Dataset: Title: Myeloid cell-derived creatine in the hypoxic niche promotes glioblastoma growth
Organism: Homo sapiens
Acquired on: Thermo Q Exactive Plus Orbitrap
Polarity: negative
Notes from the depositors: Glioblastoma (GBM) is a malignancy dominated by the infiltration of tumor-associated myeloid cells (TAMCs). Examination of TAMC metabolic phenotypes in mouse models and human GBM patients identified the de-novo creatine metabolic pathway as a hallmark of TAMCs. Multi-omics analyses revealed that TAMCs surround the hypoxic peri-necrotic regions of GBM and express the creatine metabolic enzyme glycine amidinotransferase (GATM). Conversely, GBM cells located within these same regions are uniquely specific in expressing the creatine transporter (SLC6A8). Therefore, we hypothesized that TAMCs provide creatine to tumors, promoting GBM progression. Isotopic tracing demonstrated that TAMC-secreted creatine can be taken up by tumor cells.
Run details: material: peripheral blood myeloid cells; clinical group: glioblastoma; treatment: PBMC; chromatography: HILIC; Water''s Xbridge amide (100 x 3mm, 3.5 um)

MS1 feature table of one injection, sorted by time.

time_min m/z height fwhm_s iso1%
7.42 113.024 4.1e4 80 -
7.42 197.093 2.8e4 8 -
7.45 286.912 1.6e5 14 -
7.45 119.172 1.0e5 10 -
7.45 92.033 9.5e4 32 -
7.45 225.026 7.6e4 10 -
7.45 118.899 5.4e4 22 -
7.45 159.103 4.0e4 74 -
7.45 82.030 3.6e4 74 -
7.45 88.937 2.8e4 16 -
7.45 92.128 2.2e4 16 -
7.48 119.040 1.5e5 16 -
7.48 288.909 9.4e4 12 -
7.48 223.029 6.5e4 12 -
7.52 118.931 1.2e5 14 -
7.52 149.995 9.1e4 149 -
7.52 77.040 3.3e4 8 -
7.52 155.046 3.0e4 62 -
7.55 117.056 8.8e4 44 -
7.55 92.007 6.7e4 10 -
7.55 188.972 6.4e4 8 -
7.58 102.957 9.3e4 14 -
7.58 136.863 4.3e4 14 -
7.58 187.010 3.5e4 14 -
7.58 207.051 3.0e4 18 -
7.58 102.028 2.9e4 28 -
7.58 178.943 2.8e4 12 -
7.62 125.036 6.3e4 36 -
7.62 94.039 4.1e4 42 -
7.65 94.981 5.0e4 34 -
7.65 113.027 4.9e4 50 -
7.65 95.025 2.6e4 16 -
7.68 119.172 8.8e4 10 -
7.68 141.011 4.5e4 10 -
7.68 138.056 4.1e4 60 -
7.68 215.015 2.4e4 30 -
7.68 92.011 2.2e4 24 -
7.72 160.062 2.6e5 12 -
7.72 119.000 8.9e4 22 -
7.72 170.046 3.6e4 14 -
